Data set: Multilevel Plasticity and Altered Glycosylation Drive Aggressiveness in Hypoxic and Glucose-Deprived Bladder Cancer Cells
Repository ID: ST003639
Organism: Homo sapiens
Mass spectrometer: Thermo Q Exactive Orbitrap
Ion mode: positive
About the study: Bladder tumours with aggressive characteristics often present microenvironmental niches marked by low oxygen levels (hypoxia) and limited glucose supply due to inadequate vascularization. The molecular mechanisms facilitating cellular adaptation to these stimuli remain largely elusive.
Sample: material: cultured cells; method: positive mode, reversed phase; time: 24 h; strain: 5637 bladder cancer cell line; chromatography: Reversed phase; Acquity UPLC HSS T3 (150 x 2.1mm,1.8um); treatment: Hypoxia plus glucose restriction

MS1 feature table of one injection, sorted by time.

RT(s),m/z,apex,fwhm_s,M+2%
945,120.028,1.2e5,15,-
945,285.894,1.2e5,36,-
945,296.965,1.1e5,16,-
945,272.997,1.1e5,10,-
945,335.917,7.6e4,10,-
945,183.051,7.5e4,15,-
945,309.948,7.5e4,6,-
945,150.091,6.5e4,13,-
946,143.034,3.0e5,16,-
946,170.985,2.0e5,29,-
946,528.498,1.9e5,5,-
946,113.960,1.9e5,14,-
946,183.985,1.6e5,42,-
946,176.032,1.2e5,45,-
946,261.959,9.5e4,10,-
946,182.919,7.5e4,19,-
947,142.993,3.2e5,11,-
947,245.948,2.3e5,21,-
947,143.035,2.2e5,10,-
947,180.027,1.8e5,22,-
947,154.939,1.8e5,30,-
947,237.027,1.6e5,27,-
947,199.029,1.5e5,17,-
947,255.044,1.2e5,20,-
947,113.977,1.2e5,9,-
947,84.012,1.1e5,52,-
947,172.112,1.0e5,35,-
947,216.081,1.0e5,14,-
947,249.206,9.1e4,20,-
947,174.071,8.8e4,11,-
947,162.034,8.0e4,10,-
948,103.017,2.7e5,43,-
948,221.017,2.3e5,17,-
948,202.102,2.1e5,25,-
948,172.018,1.9e5,32,-
948,135.980,1.9e5,15,-
948,154.940,1.6e5,11,-
948,135.044,1.0e5,9,-
948,228.117,1.0e5,16,-
948,126.091,8.8e4,21,-
948,206.916,8.7e4,7,-
948,172.169,7.6e4,6,-
949,143.022,2.1e5,17,-
949,113.951,1.9e5,25,-
949,154.997,1.7e5,27,-
949,122.028,1.4e5,50,-
949,339.138,1.2e5,36,-
949,158.039,1.2e5,24,-
949,175.054,1.0e5,38,-
949,198.978,7.9e4,10,-
951,184.003,2.4e5,20,-
951,136.064,2.3e5,35,-
951,113.960,1.9e5,12,-
951,120.028,1.5e5,22,-
951,237.971,1.3e5,26,-
951,238.434,1.1e5,14,-
952,74.033,1.1e5,24,-
952,143.126,7.9e4,6,-
953,113.932,3.4e5,16,-
953,242.035,2.4e5,21,-
953,236.951,1.6e5,24,-
953,172.054,1.4e5,34,-
953,109.990,1.3e5,34,-
953,252.911,1.1e5,16,-
953,101.986,1.1e5,20,-
953,115.968,1.1e5,71,-
953,131.011,8.1e4,10,-
955,113.960,2.7e5,17,-
955,296.918,1.8e5,23,-
955,265.966,1.4e5,35,-
955,120.018,1.1e5,36,-
955,98.486,1.1e5,40,-
955,132.004,9.6e4,32,-
955,113.970,8.3e4,14,-
956,197.001,3.2e5,37,-
956,153.011,2.1e5,23,-
956,127.967,2.0e5,21,-
956,214.456,1.4e5,15,-
956,96.961,1.2e5,98,-
956,153.998,1.2e5,49,-
956,83.039,1.2e5,30,-
956,237.935,1.1e5,23,-
956,392.865,1.1e5,11,-
956,119.040,9.6e4,30,-
957,167.982,2.7e5,26,-
957,170.469,2.0e5,16,-
957,214.003,1.8e5,20,-
957,130.977,1.8e5,35,-
957,188.472,1.3e5,15,-
957,172.990,1.1e5,16,-
957,98.539,9.2e4,31,-
957,208.980,8.5e4,14,-
957,150.951,8.0e4,16,-
958,191.024,2.5e5,40,-
958,90.008,2.2e5,35,-
958,206.434,2.0e5,19,-
958,186.009,1.9e5,29,-
958,173.013,1.6e5,27,-
958,208.420,1.5e5,27,-
958,113.970,1.5e5,31,-
958,74.531,1.2e5,60,-
958,259.050,1.2e5,34,-
959,113.931,3.4e5,58,-
959,155.003,3.3e5,39,-
959,202.948,2.4e5,20,-
959,494.811,1.6e5,32,-
959,153.982,1.3e5,20,-
959,199.013,9.3e4,35,-
959,162.998,8.9e4,17,-
959,202.012,8.8e4,22,-
959,281.165,8.4e4,17,-
961,113.960,2.8e5,15,-
961,139.982,2.2e5,36,-
961,130.928,2.1e5,12,-
961,130.961,2.0e5,9,-
961,171.933,1.3e5,22,-
962,172.993,2.7e5,20,-
962,249.970,2.0e5,29,-
962,265.981,1.5e5,37,-
962,348.887,9.1e4,7,-
962,209.940,7.9e4,6,-
963,130.972,2.2e5,19,-
963,136.016,2.1e5,17,-
963,132.971,1.4e5,56,-
963,234.947,9.6e4,58,-
963,89.510,9.5e4,15,-
963,102.948,8.7e4,19,-
963,207.174,8.2e4,9,-
964,130.926,2.6e5,46,-
964,130.962,2.2e5,9,-
964,130.962,1.9e5,24,-
964,120.020,1.1e5,7,-
964,131.964,1.0e5,37,-
966,131.006,2.5e5,34,-
966,231.055,1.2e5,46,-
966,132.965,1.1e5,41,-
966,120.019,9.8e4,51,-
966,470.812,8.8e4,21,-
967,273.893,2.0e5,39,-
967,98.516,1.4e5,24,-
968,159.965,2.0e5,59,-
968,130.957,1.4e5,7,-
968,129.000,8.5e4,11,-
969,136.030,2.0e5,10,-
969,167.954,1.1e5,35,-
969,157.011,9.4e4,31,-
969,195.949,9.0e4,69,-
969,173.981,8.2e4,31,-
969,396.086,8.1e4,44,-
970,303.884,3.2e5,62,-
970,113.970,2.1e5,16,-
970,136.016,2.0e5,16,-
970,218.024,1.1e5,53,-
970,127.021,7.2e4,17,-
973,130.957,1.5e5,10,-
973,141.965,1.5e5,40,-
973,204.008,9.8e4,54,-
973,128.912,8.2e4,49,-
974,512.475,8.2e4,7,-
974,190.987,7.3e4,42,-
977,130.972,1.8e5,29,-
977,120.028,1.0e5,66,-
977,128.956,7.2e4,12,-
977,175.988,7.0e4,15,-
978,210.933,7.7e4,48,-
978,74.069,7.4e4,9,-
978,471.795,6.7e4,10,-
979,237.935,6.8e4,6,-
982,130.961,1.4e5,42,-
982,100.932,7.0e4,23,-
983,139.020,9.4e4,24,-
983,162.055,7.2e4,9,-
983,126.972,6.8e4,18,-
983,277.898,6.7e4,10,-
983,162.974,6.4e4,13,-
983,148.929,6.2e4,9,-
984,143.963,7.8e4,20,-
984,179.072,7.5e4,9,-
984,150.091,6.8e4,7,-
985,136.065,2.5e5,19,-
985,88.113,6.9e4,9,-
985,86.506,6.4e4,10,-
987,251.914,1.2e5,82,-
987,129.055,1.1e5,103,-
987,139.020,1.0e5,9,-
987,106.992,8.1e4,46,-
987,132.004,7.3e4,15,-
989,119.029,9.6e4,56,-
989,99.034,9.3e4,6,-
991,113.997,1.9e5,28,-
991,131.007,1.4e5,16,-
991,136.038,1.3e5,18,-
991,117.935,1.3e5,85,-
991,113.977,1.3e5,14,-
991,115.980,7.4e4,13,-
992,138.028,8.5e4,8,-
992,193.159,8.4e4,67,-
992,105.034,7.9e4,89,-
993,136.017,2.0e5,16,-
993,113.951,8.1e4,19,-
993,136.084,6.9e4,20,-
994,108.045,8.4e4,21,-
996,130.977,1.6e5,22,-
996,106.943,9.1e4,56,-
996,98.516,9.0e4,19,-
996,512.476,8.4e4,27,-
996,207.985,7.7e4,5,-
996,168.124,6.9e4,14,-
997,160.972,1.1e5,94,-
997,242.035,7.0e4,10,-
997,132.976,6.2e4,38,-
998,161.012,6.7e4,41,-
998,128.957,5.9e4,23,-
999,171.102,7.7e4,34,-
1001,136.016,2.3e5,20,-
1001,130.973,1.4e5,74,-
1001,141.953,1.1e5,75,-
1001,106.008,8.1e4,37,-
1001,172.112,7.9e4,15,-
1001,100.084,7.6e4,38,-
1001,164.115,7.4e4,24,-
1001,237.116,6.8e4,15,-
1001,379.084,6.5e4,11,-
1001,102.948,6.4e4,10,-
1001,160.969,6.1e4,26,-
1002,136.006,8.9e4,25,-
1002,195.138,7.4e4,13,-
1002,150.091,6.7e4,12,-
1002,157.011,6.5e4,13,-
1003,141.964,1.7e5,35,-
1003,113.961,1.5e5,9,-
1003,130.972,1.4e5,58,-
1003,229.893,8.6e4,21,-
1005,139.020,1.0e5,27,-
1005,173.014,7.3e4,11,-
1005,139.988,7.1e4,6,-
1006,255.944,8.9e4,20,-
1006,88.024,8.5e4,22,-
1006,149.045,7.3e4,33,-
1006,142.035,6.7e4,9,-
1007,97.102,8.8e4,47,-
1007,219.113,7.5e4,29,-
1008,113.960,1.6e5,34,-
1008,113.972,1.5e5,6,-
1008,231.055,8.3e4,19,-
1008,116.972,7.3e4,27,-
1008,124.076,6.0e4,9,-
1008,115.979,5.8e4,12,-
1010,120.016,1.1e5,28,-
1011,127.047,7.9e4,13,-
1011,183.138,7.3e4,47,-
1011,130.043,6.5e4,31,-
1011,292.060,5.8e4,12,-
1012,99.014,3.3e5,14,-
1014,113.970,2.3e5,32,-
1014,130.961,1.3e5,43,-
1014,142.035,6.0e4,11,-
1015,136.016,1.9e5,31,-
1016,181.159,9.1e4,46,-
1016,120.030,9.0e4,55,-
1016,184.986,7.5e4,24,-
1016,247.904,5.8e4,8,-
1017,141.964,2.0e5,6,-
1017,130.958,1.5e5,29,-
1017,141.949,1.3e5,54,-
1017,264.873,8.8e4,43,-
1017,128.943,5.8e4,15,-
1019,136.012,2.5e5,22,-
1019,113.957,2.2e5,22,-
1020,132.081,7.6e4,9,-
1020,205.159,6.9e4,17,-
1020,207.985,6.6e4,13,-
1022,115.539,8.3e4,75,-
1024,136.031,2.4e5,46,-
1024,141.953,1.2e5,45,-
1024,139.988,8.7e4,51,-
1024,146.997,8.3e4,52,-
1024,102.022,7.9e4,74,-
1025,139.020,9.7e4,18,-
1025,104.043,8.0e4,61,-
1025,124.076,7.2e4,14,-
1028,121.008,8.6e4,56,-
1028,120.018,8.6e4,19,-
1028,173.013,7.2e4,11,-
1028,234.947,7.0e4,6,-
1029,130.957,1.2e5,20,-
1029,195.138,6.4e4,12,-
1030,109.011,8.0e4,37,-
1030,149.060,7.3e4,41,-
1030,294.863,7.1e4,6,-
1030,117.103,6.3e4,8,-
1030,102.536,6.2e4,14,-
1031,136.005,8.8e4,34,-
1031,164.115,7.6e4,17,-
1031,120.019,7.2e4,9,-
1033,237.116,7.6e4,18,-
1033,209.154,7.3e4,15,-
1033,242.035,6.8e4,38,-
1033,149.030,6.5e4,10,-
1034,195.949,7.4e4,15,-
1035,113.932,2.0e5,33,-
1035,141.954,9.7e4,10,-
1035,241.068,9.1e4,52,-
1035,218.024,7.8e4,32,-
1035,160.969,6.1e4,15,-
1037,136.016,2.2e5,25,-
1037,130.976,1.4e5,22,-
1037,110.060,8.5e4,31,-
1037,207.985,6.7e4,10,-
1038,164.079,7.4e4,18,-
1038,178.991,7.4e4,29,-
1038,139.094,6.8e4,9,-
1040,139.020,9.3e4,14,-
1040,195.993,7.5e4,32,-
1040,121.008,6.9e4,8,-
1040,232.014,6.2e4,12,-
1042,119.050,8.7e4,57,-
1042,119.961,7.2e4,40,-
1042,111.039,6.9e4,10,-
1042,121.966,6.1e4,14,-
1042,132.081,5.5e4,15,-
1043,140.115,7.7e4,92,-
1043,84.012,6.3e4,14,-
1044,139.020,1.1e5,6,-
1044,98.516,7.6e4,14,-
1044,179.072,7.0e4,19,-
1045,151.096,8.3e4,9,-
1045,120.031,7.5e4,19,-
1045,127.047,7.5e4,11,-
1045,120.019,7.0e4,9,-
1045,231.055,6.7e4,22,-
1047,97.102,7.0e4,17,-
1047,115.968,6.7e4,6,-
1049,120.028,8.5e4,27,-
1049,155.143,7.6e4,66,-
1051,171.102,7.7e4,33,-
1051,122.028,7.4e4,10,-
1052,139.020,7.6e4,5,-
1052,528.498,6.1e4,9,-
1053,132.971,6.6e4,14,-
1053,234.947,6.5e4,9,-
1053,102.948,5.9e4,13,-
1054,109.023,1.2e5,51,-
1054,113.951,7.0e4,11,-
1054,117.103,6.9e4,18,-
1056,512.475,9.9e4,14,-
1056,88.024,8.6e4,36,-
1056,149.117,6.8e4,9,-
1057,98.516,8.2e4,9,-
1057,246.862,7.1e4,9,-
1057,100.932,6.5e4,13,-
1059,160.972,1.0e5,15,-
1059,164.079,7.7e4,14,-
1059,231.055,7.5e4,15,-
1059,142.035,7.3e4,40,-
1059,110.060,6.6e4,13,-
1059,205.159,6.5e4,8,-
1059,273.893,6.3e4,11,-
1061,162.055,7.7e4,10,-
1061,97.102,6.8e4,13,-
1061,141.983,6.6e4,11,-
1063,157.011,7.8e4,41,-
1063,120.028,7.5e4,10,-
1063,207.985,6.3e4,10,-
1063,195.949,5.7e4,8,-
1066,139.020,1.0e5,15,-
1066,132.081,6.2e4,13,-
1067,247.206,7.8e4,31,-
1067,124.076,7.3e4,17,-
1067,132.976,6.0e4,11,-
1071,175.112,8.0e4,18,-
1075,96.961,7.7e4,27,-
